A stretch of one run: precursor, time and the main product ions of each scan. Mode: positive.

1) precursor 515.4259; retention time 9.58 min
- 515.4234 999
- 513.3389 156
- 507.1463 102
- 369.2918 105
- 368.7881 501
- 368.2846 684
- 364.2157 117
- 360.2847 189
- 359.7882 120
- 359.2797 645
- 336.7578 99
- 291.2411 105
- 251.1169 120
- 221.1506 243
- 195.1324 114
- 193.0572 117
- 111.0324 105
- 84.0905 108

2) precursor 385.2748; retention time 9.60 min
- 385.2752 999
- 383.3538 78
- 383.2738 189
- 380.2848 75
- 362.7561 80
- 315.1017 78
- 259.1332 75
- 254.1098 78
- 250.1390 146
- 239.1708 105
- 221.1717 84
- 205.0014 78
- 199.0676 94
- 162.0347 87
- 157.0232 98
- 153.0536 75
- 143.0134 240
- 97.0186 80

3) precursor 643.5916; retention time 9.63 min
- 643.5889 999
- 641.5724 44
- 640.5659 40
- 577.2573 41
- 462.2708 36
- 423.0214 38
- 407.2972 56
- 393.3136 87
- 392.3058 74
- 391.3033 343
- 172.0139 56
- 171.0135 353
- 155.0095 69
- 153.0021 190
- 139.9861 44
- 138.0086 38
- 137.0066 84
- 119.0009 64

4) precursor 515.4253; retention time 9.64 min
- 515.4229 359
- 498.7086 133
- 478.7598 109
- 419.2367 99
- 368.7817 343
- 368.2878 999
- 368.2549 151
- 361.0248 130
- 359.7781 174
- 359.2829 450
- 350.2819 203
- 331.2966 117
- 290.1404 125
- 212.1412 127
- 212.0224 99
- 210.9716 117
- 182.1463 101
- 166.9493 112

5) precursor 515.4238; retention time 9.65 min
- 515.4230 999
- 503.2786 82
- 405.2673 109
- 388.2431 85
- 385.7145 120
- 368.7887 154
- 368.2890 837
- 368.2478 93
- 360.2791 191
- 359.7867 243
- 359.2819 276
- 350.7871 85
- 349.3141 87
- 237.0286 111
- 233.8655 111
- 226.9851 87
- 205.1102 80
- 171.0187 96

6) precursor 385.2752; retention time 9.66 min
- 385.2772 701
- 383.2753 999
- 383.2039 119
- 367.2131 100
- 360.2866 188
- 352.2999 100
- 351.2804 103
- 277.2513 100
- 269.1164 119
- 268.1351 100
- 250.1398 132
- 249.2515 132
- 213.0941 169
- 205.0436 100
- 194.1034 97
- 143.0111 454
- 135.9046 103
- 95.0154 304

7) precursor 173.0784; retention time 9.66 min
- 173.0775 999
- 169.9476 146
- 168.0150 121
- 167.9506 206
- 166.9557 235
- 165.9715 69
- 156.0918 73
- 151.9414 340
- 150.0132 243
- 149.9396 206
- 148.9398 85
- 133.9313 198
- 131.9288 162
- 130.9319 101
- 108.9132 105
- 95.0873 146
- 88.9682 85

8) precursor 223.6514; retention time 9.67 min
- 221.1500 999
- 213.1627 67
- 212.1452 64
- 211.1386 82
- 204.8891 43
- 200.9646 165
- 197.1381 101
- 188.9920 52
- 184.9842 62
- 182.9789 56
- 163.0792 49
- 161.1074 71
- 160.9690 52
- 159.9719 77
- 159.0197 75
- 143.9562 71
- 140.9620 88
- 134.9769 52

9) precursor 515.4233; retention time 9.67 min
- 515.4282 463
- 513.3688 173
- 368.7948 176
- 368.2892 999
- 359.7810 185
- 359.2919 114
- 359.2737 105
- 351.1516 94
- 344.0745 94
- 342.1300 116
- 341.2359 131
- 252.1364 94
- 221.1517 261
- 212.1503 94
- 194.1320 94
- 191.1492 162
- 187.0010 108
- 179.0736 131

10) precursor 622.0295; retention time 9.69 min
- 622.0287 999
- 619.4128 56
- 619.3528 71
- 579.8840 55
- 558.0110 43
- 539.9920 56
- 477.9852 86
- 455.9825 62
- 416.6576 58
- 393.9739 104
- 351.9691 46
- 323.2591 41
- 291.9353 61
- 291.2228 48
- 285.9494 48
- 245.9377 83
- 171.0152 64
- 155.0168 42

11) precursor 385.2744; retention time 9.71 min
- 385.2760 999
- 383.3264 109
- 383.2762 902
- 383.2389 277
- 374.0706 252
- 372.8000 109
- 360.7983 176
- 357.7736 147
- 335.1542 109
- 303.9278 122
- 286.9738 118
- 255.0882 113
- 253.8787 126
- 250.1384 134
- 158.0305 218
- 143.0112 416
- 132.9667 197
- 117.0025 155

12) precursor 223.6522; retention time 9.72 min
- 221.1485 999
- 218.9168 111
- 212.1468 605
- 207.1154 114
- 204.1344 114
- 203.1414 135
- 201.1406 138
- 200.9678 391
- 197.1271 83
- 189.1101 152
- 188.1307 118
- 181.1275 128
- 177.9566 83
- 175.0915 111
- 161.9654 173
- 145.0995 90
- 127.9713 83
- 117.9785 180

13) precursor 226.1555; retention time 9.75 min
- 223.8106 72
- 222.1475 113
- 222.0900 60
- 221.1493 999
- 215.1468 98
- 213.1533 66
- 212.2618 55
- 212.1437 398
- 209.1262 60
- 207.1380 66
- 203.1404 176
- 201.9687 59
- 153.0757 68
- 144.0009 60
- 140.9802 53
- 135.9910 76
- 117.9790 90
- 77.0585 53

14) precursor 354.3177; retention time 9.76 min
- 354.3187 999
- 349.3137 144
- 333.3001 57
- 332.3047 162
- 331.3026 891
- 314.2894 89
- 313.2887 126
- 147.0859 54
- 135.0844 45
- 131.0893 159
- 127.0933 46
- 117.0715 174
- 113.0266 55
- 107.0543 40
- 95.0136 50
- 93.0371 65
- 77.0043 127
- 75.0249 55

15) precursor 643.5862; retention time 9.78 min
- 643.5840 999
- 589.8495 54
- 477.4046 52
- 407.3080 107
- 393.2816 90
- 392.3088 155
- 391.3042 582
- 391.2547 66
- 173.0103 77
- 171.0133 759
- 157.0166 88
- 155.0192 377
- 154.0020 65
- 153.0031 205
- 139.0237 73
- 138.0114 49
- 137.0079 126
- 121.0128 112

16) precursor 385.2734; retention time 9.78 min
- 385.2766 999
- 383.2804 461
- 365.2606 86
- 360.2850 106
- 352.3108 135
- 352.0166 102
- 351.2911 90
- 342.2971 128
- 269.1562 86
- 228.9870 144
- 223.8432 128
- 200.0808 90
- 166.9598 99
- 159.0903 154
- 153.1252 86
- 143.0133 583
- 137.0109 106
- 135.0485 83

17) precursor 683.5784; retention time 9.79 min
- 643.5884 96
- 639.9852 72
- 597.9472 130
- 536.4420 81
- 523.4086 95
- 516.9110 176
- 516.4246 336
- 515.9278 470
- 515.4256 469
- 385.2749 88
- 369.2879 100
- 368.7890 104
- 368.2862 301
- 368.2145 80
- 359.7803 164
- 359.2805 189
- 354.2889 352
- 353.2836 999

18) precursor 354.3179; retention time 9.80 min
- 354.3177 999
- 350.3137 27
- 349.3131 107
- 333.3026 58
- 332.3041 161
- 331.3022 659
- 313.2924 119
- 147.0820 28
- 131.0894 36
- 117.0732 56
- 95.0155 69
- 77.0066 33
- 75.0256 30

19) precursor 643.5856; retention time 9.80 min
- 643.5896 999
- 486.3866 35
- 408.3114 39
- 407.2965 38
- 393.2952 39
- 392.3077 135
- 391.3063 472
- 391.2463 46
- 172.0127 80
- 171.0134 623
- 170.1143 39
- 157.0142 40
- 155.0195 160
- 154.9853 40
- 154.0056 47
- 153.0039 258
- 137.0062 153
- 121.0114 40

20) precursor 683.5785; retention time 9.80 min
- 643.5931 77
- 597.9524 86
- 517.4168 54
- 516.9348 83
- 516.9058 49
- 516.4257 88
- 515.9266 275
- 515.4276 300
- 385.2751 48
- 369.2852 50
- 368.7875 71
- 368.2872 324
- 360.2878 57
- 359.7825 62
- 359.2796 100
- 354.2869 188
- 353.2840 999
- 323.2583 44

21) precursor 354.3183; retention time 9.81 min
- 354.3184 999
- 350.3164 35
- 349.3134 147
- 332.3050 204
- 331.3027 860
- 314.2903 40
- 313.2897 112
- 149.0978 37
- 147.0833 58
- 131.0889 66
- 117.0715 119
- 113.0780 38
- 95.0163 93
- 77.0045 41
- 75.0268 86

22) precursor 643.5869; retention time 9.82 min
- 643.5885 999
- 641.4506 39
- 407.3034 86
- 393.3045 47
- 392.2985 49
- 391.3054 452
- 391.1994 32
- 234.1478 36
- 184.8515 31
- 177.1180 36
- 172.0169 60
- 171.0139 675
- 155.0170 163
- 154.9524 34
- 153.0020 190
- 137.0047 77
- 123.0061 34
- 121.0136 112

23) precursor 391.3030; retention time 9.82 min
- 377.2554 68
- 370.2809 58
- 369.7898 85
- 369.2883 195
- 368.7910 571
- 368.2872 999
- 361.2849 67
- 360.2787 141
- 359.9857 61
- 359.7832 114
- 359.2844 681
- 353.2825 62
- 350.2801 245
- 336.7250 59
- 242.1483 239
- 233.1426 80
- 221.1529 125
- 212.1411 123

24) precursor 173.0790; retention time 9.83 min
- 173.0794 999
- 153.9598 134
- 151.9438 54
- 150.9461 112
- 150.0143 89
- 149.9389 183
- 148.9377 112
- 133.9717 98
- 133.9322 89
- 132.9321 85
- 131.1017 116
- 120.0142 112
- 92.8998 89

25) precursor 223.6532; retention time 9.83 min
- 221.1494 999
- 221.0492 157
- 212.1436 345
- 207.1321 140
- 201.9758 353
- 201.1784 109
- 200.9705 166
- 192.9474 109
- 188.1162 100
- 181.1141 109
- 180.0715 113
- 179.1275 192
- 177.9451 113
- 159.9722 196
- 155.9768 135
- 155.0008 109
- 141.9531 358
- 137.0985 100

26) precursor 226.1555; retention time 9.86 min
- 222.1485 139
- 221.1491 999
- 220.9282 68
- 214.1465 65
- 212.9540 85
- 212.2440 70
- 212.1468 511
- 203.1373 87
- 184.9939 84
- 184.9741 74
- 184.9501 70
- 181.9730 65
- 180.0172 57
- 179.9775 103
- 161.9682 152
- 143.9626 74
- 114.9586 66
- 83.0893 66

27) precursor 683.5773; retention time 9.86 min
- 682.0353 55
- 643.5926 55
- 597.9454 53
- 523.4186 54
- 516.9364 45
- 516.4301 180
- 515.9240 221
- 515.4247 357
- 368.7871 71
- 368.2877 296
- 360.2801 52
- 359.2804 181
- 355.2818 66
- 354.2891 144
- 353.2846 999

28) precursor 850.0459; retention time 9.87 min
- 850.0491 537
- 809.0091 179
- 808.0003 999
- 675.9846 94
- 563.9693 85
- 543.9473 45
- 523.4131 52
- 516.9330 62
- 516.4269 99
- 515.9197 164
- 515.4207 173
- 369.2825 50
- 368.7799 56
- 368.2806 71
- 359.7875 103
- 359.2798 58
- 254.9725 49
- 245.9382 50

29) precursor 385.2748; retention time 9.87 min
- 385.2729 750
- 383.2814 999
- 383.2044 163
- 367.2706 141
- 314.2747 146
- 285.0984 137
- 255.1343 120
- 250.1288 120
- 241.1016 154
- 225.0332 129
- 221.1286 137
- 213.1035 146
- 195.0732 116
- 171.0423 180
- 143.0140 433
- 134.9978 124
- 133.9948 154
- 108.0200 141

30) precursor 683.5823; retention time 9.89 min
- 597.9584 64
- 523.4160 66
- 517.4196 51
- 516.9219 47
- 516.4286 175
- 515.9273 410
- 515.4222 329
- 369.2831 49
- 368.7893 103
- 368.2883 145
- 360.2836 59
- 359.2872 135
- 355.2863 53
- 354.2868 217
- 353.2842 999
- 350.2856 44

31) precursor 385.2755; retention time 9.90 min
- 383.2758 999
- 383.1302 182
- 382.8106 131
- 351.7986 121
- 339.2216 121
- 314.2016 121
- 299.1393 136
- 277.1452 126
- 276.0691 131
- 263.0814 121
- 252.9547 151
- 181.0730 172
- 175.1329 121
- 161.9921 116
- 157.0291 318
- 143.0193 217
- 125.1322 131
- 118.9762 161

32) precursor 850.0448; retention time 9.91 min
- 850.0455 347
- 809.0048 197
- 808.0031 999
- 676.9857 51
- 675.9769 115
- 516.4293 91
- 515.9214 70
- 515.4243 98
- 451.9553 41
- 369.2911 72
- 368.7797 55
- 368.2869 128
- 359.7930 48
- 359.2866 95
- 245.9366 65

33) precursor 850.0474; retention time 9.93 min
- 850.0376 490
- 847.6120 60
- 809.0068 237
- 808.0035 999
- 675.9816 110
- 543.9532 71
- 536.9452 63
- 516.4337 143
- 515.9346 79
- 515.4261 168
- 388.1777 55
- 368.7859 93
- 368.2885 179
- 367.7724 54
- 359.7910 105
- 359.2813 218
- 319.9338 56
- 212.1454 68

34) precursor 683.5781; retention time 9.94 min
- 644.5823 62
- 599.9442 59
- 522.9210 59
- 516.9304 127
- 516.4287 123
- 515.9291 317
- 515.4263 365
- 385.2851 48
- 369.2881 104
- 368.7917 118
- 368.2879 256
- 360.2872 49
- 359.2791 126
- 355.2875 101
- 354.2839 355
- 353.2846 999
- 350.2771 78
- 242.1466 63

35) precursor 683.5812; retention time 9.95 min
- 681.4507 74
- 517.9233 54
- 516.9297 60
- 516.4315 168
- 515.9274 362
- 515.4268 449
- 369.2864 60
- 368.7962 95
- 368.2847 234
- 366.7801 59
- 360.7778 57
- 359.7810 127
- 359.2820 154
- 355.2886 100
- 354.2844 215
- 353.2833 999
- 350.2731 79
- 233.1411 84

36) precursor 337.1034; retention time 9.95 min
- 337.1083 999
- 335.2972 83
- 335.2504 156
- 335.2279 156
- 335.1741 76
- 323.2790 121
- 319.2089 104
- 307.2128 90
- 291.8565 76
- 272.8761 152
- 251.1991 131
- 249.1482 80
- 189.0132 104
- 163.0559 80
- 160.8598 80
- 135.1176 97
- 107.0463 97
- 81.0726 128

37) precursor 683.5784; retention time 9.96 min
- 597.9475 55
- 516.9307 61
- 516.4269 133
- 515.9283 335
- 515.4230 271
- 369.2903 45
- 368.7921 55
- 368.2867 123
- 360.2848 49
- 359.7833 90
- 359.2812 174
- 355.2766 69
- 354.2877 250
- 353.2833 999

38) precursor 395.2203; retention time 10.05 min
- 393.3113 143
- 372.2051 518
- 370.2959 238
- 369.2006 268
- 368.1960 229
- 367.1967 666
- 365.1982 250
- 360.7812 140
- 354.2965 241
- 353.2840 999
- 351.1871 172
- 350.1966 193
- 349.1836 152
- 203.0189 166
- 189.0054 226
- 177.0071 205
- 174.9867 199
- 116.9713 229

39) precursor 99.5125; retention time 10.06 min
- 98.0080 222
- 97.0099 999
- 96.0102 448
- 88.0046 470
- 87.0202 96
- 87.0050 562

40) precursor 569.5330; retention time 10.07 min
- 569.5328 999
- 567.0579 15
- 566.5795 28
- 554.2078 14
- 550.7816 14
- 546.4155 14
- 540.0180 22
- 529.1510 18
- 526.4147 19
- 525.4167 21
- 407.7263 14
- 333.2996 18
- 317.2499 51
- 313.2901 33
- 275.2365 14
- 268.9994 17
- 238.0260 14
- 153.1683 16

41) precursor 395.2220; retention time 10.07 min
- 373.2116 233
- 372.2038 490
- 369.1913 311
- 367.1993 670
- 360.7811 179
- 354.2864 315
- 354.2509 179
- 354.2025 193
- 353.2833 999
- 351.1832 211
- 349.1858 272
- 347.1876 193
- 213.0380 193
- 189.0042 165
- 177.0027 398
- 173.0146 193
- 171.0310 172
- 145.0163 183

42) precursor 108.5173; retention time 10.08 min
- 106.0160 250
- 102.8894 500
- 98.0130 999
- 96.0072 777
- 87.0042 902
- 86.0069 513

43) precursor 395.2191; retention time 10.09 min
- 393.2996 262
- 388.2186 100
- 372.2004 198
- 370.2076 158
- 369.1659 107
- 367.1964 414
- 361.2886 91
- 360.2801 125
- 353.2859 999
- 351.1810 128
- 349.1810 235
- 347.1929 186
- 329.3731 116
- 246.9978 94
- 219.0641 91
- 193.0165 97
- 131.0735 122
- 118.9702 97

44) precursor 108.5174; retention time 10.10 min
- 98.0124 232
- 97.9894 202
- 96.0091 999
- 89.9064 149
- 87.0054 172

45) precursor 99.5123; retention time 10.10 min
- 98.0114 134
- 97.0090 999
- 96.0100 921
- 88.0044 380
- 74.9386 141

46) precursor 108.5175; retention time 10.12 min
- 98.0141 999
- 97.0092 679
- 96.0086 960
- 88.0050 213
- 87.0024 213
- 86.0057 466

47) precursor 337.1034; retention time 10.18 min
- 337.1067 999
- 335.2662 84
- 331.2101 96
- 321.3213 88
- 319.2948 84
- 308.8388 109
- 299.1107 92
- 295.1473 117
- 278.2216 96
- 247.1270 105
- 214.8723 88
- 212.0348 84
- 181.0845 192
- 161.9914 84
- 152.0768 100
- 134.9793 100
- 115.9651 92
- 101.0946 100

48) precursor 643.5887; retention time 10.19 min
- 643.5872 702
- 641.9360 746
- 641.4337 999
- 392.3067 70
- 391.3061 236
- 171.0141 378
- 155.0162 80
- 153.0037 141
- 137.0074 102
- 121.0129 47

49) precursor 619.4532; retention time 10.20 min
- 617.9265 94
- 616.5768 113
- 559.0426 89
- 458.0499 91
- 441.2277 86
- 349.9604 94
- 323.2453 156
- 318.8656 126
- 291.2174 234
- 251.1914 164
- 235.2013 97
- 233.1728 811
- 204.1556 462
- 175.1325 999
- 146.1114 266
- 117.0900 937
- 115.0687 180
- 99.1130 91

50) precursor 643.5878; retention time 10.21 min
- 643.5888 870
- 641.9377 672
- 641.4341 999
- 393.3060 41
- 392.3102 54
- 391.3073 320
- 389.3000 42
- 173.0251 47
- 171.0142 480
- 155.0184 161
- 153.0020 165
- 137.0072 139
- 121.0155 115

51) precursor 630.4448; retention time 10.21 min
- 429.2822 164
- 407.2957 87
- 390.2573 79
- 331.2153 104
- 291.2108 89
- 273.1840 209
- 244.1634 278
- 234.1814 93
- 233.1754 321
- 215.1451 466
- 186.1219 361
- 175.1332 361
- 173.1254 77
- 171.0129 133
- 117.0897 999
- 117.0562 75
- 99.0798 158
- 81.0290 100

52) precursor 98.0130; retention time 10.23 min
- 98.0108 421
- 96.0111 999
- 95.0057 394
- 88.0074 736
- 78.9999 486

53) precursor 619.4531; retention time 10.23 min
- 619.4601 94
- 617.4056 92
- 616.5828 78
- 323.2584 532
- 291.2172 236
- 262.1933 92
- 245.9364 76
- 233.1704 464
- 204.1546 108
- 176.1370 146
- 175.1312 999
- 173.1186 122
- 146.1133 132
- 137.1084 152
- 121.0134 76
- 117.0900 843
- 115.0743 110
- 99.0791 94

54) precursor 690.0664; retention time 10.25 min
- 687.4656 159
- 687.4222 117
- 527.4122 114
- 526.4062 242
- 525.9127 433
- 525.4109 501
- 524.9162 484
- 524.4146 999
- 523.4041 316
- 522.9115 470
- 390.2267 125
- 366.7721 122
- 356.2551 142
- 331.3004 302
- 313.2899 208
- 267.9976 125
- 197.0120 117
- 157.0120 122

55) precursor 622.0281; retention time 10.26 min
- 622.0280 999
- 619.4314 50
- 619.3749 95
- 540.0110 76
- 415.9778 51
- 391.3048 65
- 351.9519 45
- 349.2580 46
- 324.2609 113
- 323.2544 749
- 262.1944 76
- 233.1733 340
- 204.1550 216
- 175.1331 313
- 171.0076 76
- 146.1108 57
- 117.0902 412
- 115.0746 72

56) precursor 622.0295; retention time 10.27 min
- 622.0297 999
- 475.9933 70
- 391.2968 46
- 331.9503 46
- 323.2550 371
- 291.2154 51
- 245.9328 46
- 233.1717 156
- 204.1552 108
- 175.1319 239
- 171.0138 82
- 166.1273 55
- 146.1141 47
- 137.1081 52
- 117.0905 216
- 117.0642 48
- 115.0731 67
- 108.0876 51

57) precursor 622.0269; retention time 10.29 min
- 622.0289 999
- 573.3509 47
- 353.2871 58
- 331.9618 46
- 330.3227 43
- 324.2596 61
- 323.2542 554
- 309.9433 43
- 292.2206 54
- 269.9395 55
- 262.1955 85
- 233.1713 172
- 175.1327 162
- 155.0188 83
- 137.1094 44
- 117.0904 180
- 115.0727 68
- 83.0121 53

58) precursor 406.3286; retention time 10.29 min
- 383.2775 500
- 381.9810 363
- 367.2814 379
- 364.2201 348
- 363.3089 515
- 362.6544 469
- 361.3250 409
- 361.1155 454
- 360.3212 999
- 317.0841 379
- 302.1886 379
- 287.2676 515
- 281.2518 379
- 212.0245 333
- 208.1041 469
- 187.9618 515
- 172.9924 379
- 116.9716 651

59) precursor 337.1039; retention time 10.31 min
- 337.1049 999
- 335.2810 76
- 335.2253 92
- 335.1856 155
- 335.0133 79
- 324.1640 73
- 321.2319 79
- 312.1672 114
- 298.7968 86
- 281.1331 76
- 226.2168 92
- 220.1942 76
- 213.9012 70
- 212.2004 67
- 210.0869 76
- 205.0966 92
- 178.0014 73
- 109.1013 70

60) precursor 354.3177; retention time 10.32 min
- 354.3180 999
- 349.3129 122
- 332.3056 186
- 331.3012 771
- 314.2969 34
- 313.2935 169
- 131.0889 43
- 95.0150 52
- 93.0375 35
- 77.0051 40
- 75.0259 34

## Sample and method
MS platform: maXis
Sample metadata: run type: blank
Title: CalTech murine model autism study
Tags: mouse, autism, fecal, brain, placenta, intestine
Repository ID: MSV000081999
